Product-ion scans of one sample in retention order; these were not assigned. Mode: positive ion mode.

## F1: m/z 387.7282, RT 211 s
(303.203) 51, (246.178) 30, (186.121) 35, (173.089) 20, (159.092) 45, (145.094) 100, (141.097) 25, (130.063) 29, (129.097) 79, (84.078) 20

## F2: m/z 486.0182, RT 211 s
(319.137) 51, (266.160) 37, (240.132) 35, (228.133) 35, (207.110) 81, (186.085) 41, (156.074) 75, (136.073) 100, (129.098) 66, (110.066) 52

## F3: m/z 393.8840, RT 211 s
(333.188) 16, (326.169) 13, (240.130) 13, (227.097) 15, (201.121) 29, (199.105) 15, (186.121) 25, (136.070) 23, (129.099) 49, (120.076) 100

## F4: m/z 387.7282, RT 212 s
(303.199) 61, (207.112) 38, (186.121) 44, (159.088) 45, (156.073) 62, (145.094) 100, (136.072) 86, (130.061) 41, (129.098) 90, (110.068) 56

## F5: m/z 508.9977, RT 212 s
(435.205) 38, (270.179) 69, (263.137) 85, (215.138) 100, (201.118) 48, (173.126) 40, (166.082) 50, (159.088) 63, (136.071) 53, (120.077) 54

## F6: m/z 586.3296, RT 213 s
(583.307) 71, (263.135) 100, (237.117) 41, (231.169) 42, (230.115) 38, (215.138) 48, (197.123) 38, (143.114) 49, (136.071) 31, (129.096) 54

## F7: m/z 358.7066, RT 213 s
(263.131) 12, (259.151) 19, (254.159) 55, (237.132) 36, (195.112) 21, (185.100) 23, (174.125) 12, (173.125) 100, (128.104) 13, (120.077) 14

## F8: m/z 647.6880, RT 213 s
(647.688) 100, (644.834) 24, (415.235) 27, (393.180) 15, (263.138) 23, (233.093) 16, (229.155) 37, (229.116) 16, (207.113) 17, (120.077) 22

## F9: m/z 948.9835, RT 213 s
(948.985) 100, (945.509) 5, (887.761) 5, (857.969) 5, (851.673) 7, (851.618) 6, (832.185) 5, (743.294) 8, (710.735) 5, (413.246) 6

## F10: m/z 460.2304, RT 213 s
(283.139) 26, (237.121) 94, (235.115) 65, (215.137) 33, (201.123) 28, (147.108) 31, (136.071) 100, (129.098) 54, (120.077) 61, (110.067) 86

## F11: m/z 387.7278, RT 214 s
(303.200) 38, (272.175) 14, (246.179) 24, (186.120) 50, (173.089) 28, (159.088) 65, (145.093) 100, (141.099) 24, (129.098) 89, (101.066) 14

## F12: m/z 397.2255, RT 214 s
(391.194) 22, (373.189) 27, (304.163) 19, (244.126) 18, (226.114) 31, (201.123) 21, (173.124) 100, (129.098) 53, (120.074) 30, (110.066) 23

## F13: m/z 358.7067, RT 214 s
(254.159) 77, (237.130) 31, (216.120) 35, (195.112) 29, (185.098) 34, (173.125) 100, (136.075) 26, (120.078) 53, (116.064) 22, (110.069) 25

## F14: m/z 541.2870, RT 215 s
(286.176) 100, (263.137) 64, (251.148) 25, (237.121) 19, (223.151) 20, (215.138) 19, (169.093) 49, (159.087) 27, (129.100) 19, (120.075) 35

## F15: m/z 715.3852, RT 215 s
(713.410) 67, (712.434) 32, (584.302) 100, (553.774) 28, (487.258) 40, (486.257) 94, (471.220) 44, (329.148) 44, (258.108) 96, (166.081) 30

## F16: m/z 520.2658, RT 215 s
(379.206) 28, (260.085) 34, (237.121) 81, (209.100) 41, (203.064) 94, (175.069) 83, (157.058) 100, (129.098) 67, (120.077) 83, (110.066) 47

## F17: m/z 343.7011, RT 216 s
(251.147) 33, (229.153) 90, (223.153) 66, (217.129) 30, (214.129) 100, (178.132) 25, (169.106) 34, (120.074) 23, (112.083) 28, (110.067) 41

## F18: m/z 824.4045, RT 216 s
(822.407) 21, (821.434) 26, (800.911) 20, (800.668) 22, (800.422) 26, (800.155) 45, (799.903) 100, (799.659) 33, (770.398) 27, (204.083) 16

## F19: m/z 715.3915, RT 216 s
(715.395) 100, (698.376) 10, (585.300) 8, (584.302) 57, (567.280) 13, (556.304) 15, (488.268) 9, (486.255) 18, (471.218) 22, (228.131) 15

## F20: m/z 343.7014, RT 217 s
(311.179) 28, (251.148) 49, (229.154) 72, (223.152) 51, (214.126) 100, (186.129) 26, (169.103) 41, (155.076) 28, (112.081) 27, (110.067) 45

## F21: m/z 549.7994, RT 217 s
(494.271) 21, (426.700) 23, (418.218) 35, (417.720) 70, (263.138) 100, (235.142) 46, (213.157) 40, (185.161) 50, (169.130) 27, (136.073) 33

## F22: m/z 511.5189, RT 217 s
(411.715) 13, (326.168) 15, (264.139) 25, (263.136) 100, (231.122) 13, (226.150) 38, (197.125) 17, (169.129) 12, (129.098) 35, (120.076) 23

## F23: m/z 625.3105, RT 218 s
(623.233) 8, (623.033) 28, (622.728) 10, (622.027) 100, (264.141) 15, (263.136) 82, (226.155) 7, (169.132) 9, (136.069) 7, (120.075) 7

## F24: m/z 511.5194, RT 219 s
(389.218) 16, (264.136) 20, (263.136) 100, (217.128) 23, (187.140) 18, (169.131) 16, (136.073) 35, (129.100) 20, (110.067) 23, (86.094) 16

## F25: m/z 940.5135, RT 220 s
(940.511) 100, (930.401) 4, (926.880) 4, (741.349) 4, (593.327) 5, (447.260) 3, (446.261) 23, (428.245) 4, (348.189) 5, (263.142) 4

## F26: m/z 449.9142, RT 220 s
(326.170) 31, (245.131) 28, (227.100) 66, (218.135) 25, (217.129) 79, (199.106) 32, (186.120) 29, (173.125) 100, (129.098) 54, (120.076) 64

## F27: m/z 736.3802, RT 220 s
(736.377) 100, (667.019) 7, (629.613) 8, (279.130) 9, (229.155) 6, (213.160) 8, (186.164) 6, (185.161) 6, (169.134) 6, (129.097) 9

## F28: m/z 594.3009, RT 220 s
(314.117) 13, (264.143) 17, (263.136) 100, (217.130) 11, (215.134) 9, (209.092) 10, (197.127) 13, (169.130) 12, (166.082) 10, (136.070) 16

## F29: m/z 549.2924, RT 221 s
(494.271) 59, (418.214) 57, (417.715) 100, (280.138) 48, (263.137) 30, (227.113) 52, (187.140) 67, (136.072) 35, (120.075) 58, (110.067) 41

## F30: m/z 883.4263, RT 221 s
(883.424) 100, (879.964) 8, (879.475) 8, (878.968) 6, (853.501) 4, (852.489) 4, (781.296) 3, (414.240) 3, (413.240) 18, (215.137) 5

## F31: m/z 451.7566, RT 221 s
(401.227) 22, (373.229) 10, (351.700) 20, (302.168) 10, (254.160) 25, (237.135) 11, (201.120) 24, (174.131) 12, (173.124) 100, (120.076) 18

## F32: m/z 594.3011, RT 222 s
(326.169) 14, (264.141) 14, (263.135) 100, (226.155) 13, (219.128) 14, (215.135) 25, (169.131) 13, (136.074) 20, (129.098) 16, (121.079) 14

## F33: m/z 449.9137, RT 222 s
(401.228) 13, (384.200) 8, (351.700) 16, (254.157) 16, (217.132) 9, (201.119) 16, (174.128) 12, (173.125) 100, (120.079) 8, (86.093) 9

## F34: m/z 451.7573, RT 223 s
(401.229) 12, (373.230) 7, (352.195) 8, (351.698) 16, (288.205) 8, (254.160) 17, (237.130) 9, (201.120) 15, (173.125) 100, (86.091) 7

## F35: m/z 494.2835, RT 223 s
(471.269) 33, (372.203) 22, (300.168) 22, (286.175) 24, (186.121) 39, (173.089) 100, (159.087) 48, (145.093) 85, (141.098) 25, (129.097) 34

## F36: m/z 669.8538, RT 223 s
(620.324) 13, (619.326) 17, (608.362) 11, (607.352) 20, (576.802) 11, (548.288) 13, (288.153) 12, (213.156) 25, (187.105) 100, (185.161) 26

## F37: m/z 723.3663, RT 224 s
(723.364) 100, (498.209) 28, (455.288) 24, (356.213) 18, (300.190) 24, (286.173) 32, (229.155) 18, (213.156) 97, (186.164) 22, (185.162) 91

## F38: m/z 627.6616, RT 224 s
(627.660) 78, (383.225) 23, (298.136) 31, (294.177) 20, (263.138) 21, (251.148) 100, (223.154) 97, (166.080) 20, (129.097) 37, (110.066) 26

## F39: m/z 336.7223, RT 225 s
(327.210) 50, (300.217) 27, (299.219) 100, (282.195) 27, (214.125) 34, (197.100) 46, (186.132) 41, (169.103) 23, (156.079) 18, (155.081) 19

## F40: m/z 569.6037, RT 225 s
(477.222) 12, (412.188) 12, (265.117) 15, (263.136) 14, (237.121) 100, (235.115) 16, (229.113) 15, (215.136) 12, (136.071) 22, (120.077) 15

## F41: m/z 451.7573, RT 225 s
(401.229) 17, (384.202) 9, (351.697) 14, (302.170) 10, (254.159) 26, (237.132) 15, (201.119) 10, (185.098) 7, (174.128) 8, (173.125) 100

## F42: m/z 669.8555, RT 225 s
(669.852) 11, (608.358) 7, (607.355) 20, (576.804) 12, (415.231) 6, (288.153) 12, (188.108) 13, (187.138) 5, (187.105) 100, (120.076) 8

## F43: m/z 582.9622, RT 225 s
(326.178) 14, (266.160) 9, (265.116) 9, (264.140) 13, (263.137) 100, (237.121) 18, (226.152) 8, (169.129) 8, (129.099) 9, (110.067) 12

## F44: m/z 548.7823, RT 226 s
(450.244) 7, (418.719) 11, (418.217) 39, (417.714) 100, (344.179) 7, (263.137) 13, (256.142) 13, (235.142) 47, (159.087) 8, (136.072) 33

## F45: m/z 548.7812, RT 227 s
(499.254) 7, (418.716) 11, (418.218) 35, (417.714) 100, (284.138) 8, (263.135) 16, (256.138) 10, (236.142) 11, (235.143) 48, (136.072) 39

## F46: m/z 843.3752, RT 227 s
(843.372) 100, (841.116) 1, (840.931) 2, (839.874) 1, (839.479) 1, (839.414) 1, (839.362) 2, (798.023) 1, (724.418) 1, (459.250) 1

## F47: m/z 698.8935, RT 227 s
(610.331) 29, (496.283) 18, (356.196) 18, (326.182) 22, (265.115) 96, (255.143) 39, (238.121) 15, (237.120) 100, (235.114) 16, (120.076) 21

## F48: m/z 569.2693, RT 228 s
(563.593) 7, (382.186) 7, (265.116) 35, (238.124) 17, (237.121) 100, (235.116) 12, (229.116) 8, (136.071) 15, (120.076) 12, (110.066) 13

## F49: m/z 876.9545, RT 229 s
(876.950) 100, (875.398) 19, (874.358) 10, (874.000) 11, (873.956) 13, (873.454) 13, (873.372) 12, (872.637) 12, (265.116) 15, (215.137) 18

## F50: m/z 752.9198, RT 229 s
(654.366) 39, (653.358) 94, (638.347) 20, (636.346) 14, (635.350) 27, (514.281) 24, (453.244) 20, (316.184) 22, (284.119) 11, (215.136) 100

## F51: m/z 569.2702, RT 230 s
(265.117) 33, (238.124) 10, (237.121) 100, (235.117) 13, (229.114) 18, (183.110) 7, (136.072) 15, (120.077) 19, (118.081) 9, (110.067) 14

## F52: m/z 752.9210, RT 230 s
(749.899) 10, (749.405) 13, (654.363) 41, (653.361) 100, (638.350) 12, (636.344) 15, (635.352) 24, (514.286) 16, (453.245) 16, (215.136) 46

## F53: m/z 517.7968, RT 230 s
(499.320) 13, (300.188) 17, (219.096) 24, (201.121) 57, (201.084) 81, (177.099) 17, (173.125) 100, (129.097) 15, (120.076) 35, (102.050) 28

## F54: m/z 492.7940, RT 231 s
(420.257) 21, (315.128) 55, (310.185) 20, (244.090) 100, (231.168) 18, (216.096) 17, (201.084) 27, (187.068) 19, (115.046) 31, (102.050) 34

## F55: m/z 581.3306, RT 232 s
(581.332) 100, (566.306) 27, (425.250) 33, (326.181) 29, (265.117) 44, (238.123) 26, (237.121) 86, (235.114) 25, (215.138) 26, (201.122) 29

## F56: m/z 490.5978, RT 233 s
(446.259) 72, (325.176) 28, (315.130) 44, (269.124) 20, (248.159) 23, (244.091) 100, (201.084) 39, (120.077) 36, (115.046) 35, (102.050) 50

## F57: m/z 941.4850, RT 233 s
(941.483) 100, (916.678) 8, (839.876) 7, (839.084) 8, (744.414) 9, (741.344) 8, (713.711) 12, (685.328) 9, (415.228) 14, (209.109) 7

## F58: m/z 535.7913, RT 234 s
(531.283) 40, (531.031) 44, (447.233) 40, (263.137) 69, (251.121) 41, (228.131) 61, (156.074) 61, (136.072) 66, (129.097) 100, (110.067) 51

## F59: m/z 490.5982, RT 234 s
(447.260) 34, (446.261) 93, (248.155) 44, (244.125) 32, (244.092) 61, (205.116) 71, (173.125) 100, (120.077) 86, (118.082) 32, (86.090) 34

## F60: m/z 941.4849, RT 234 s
(941.476) 100, (939.728) 11, (938.470) 16, (894.274) 15, (845.340) 11, (835.738) 16, (768.749) 11, (731.347) 14, (619.746) 12, (527.229) 12

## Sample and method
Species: Homo sapiens
Instrument: maXis
Sample: extract: ethyl acetate and methanol; clinical group: cystic fibrosis; method: Bruker maXis Impact II, C18 reversed-phase LC-MS/MS; material: sputum
Title: Longitudinal CF Sputum Samples
MassIVE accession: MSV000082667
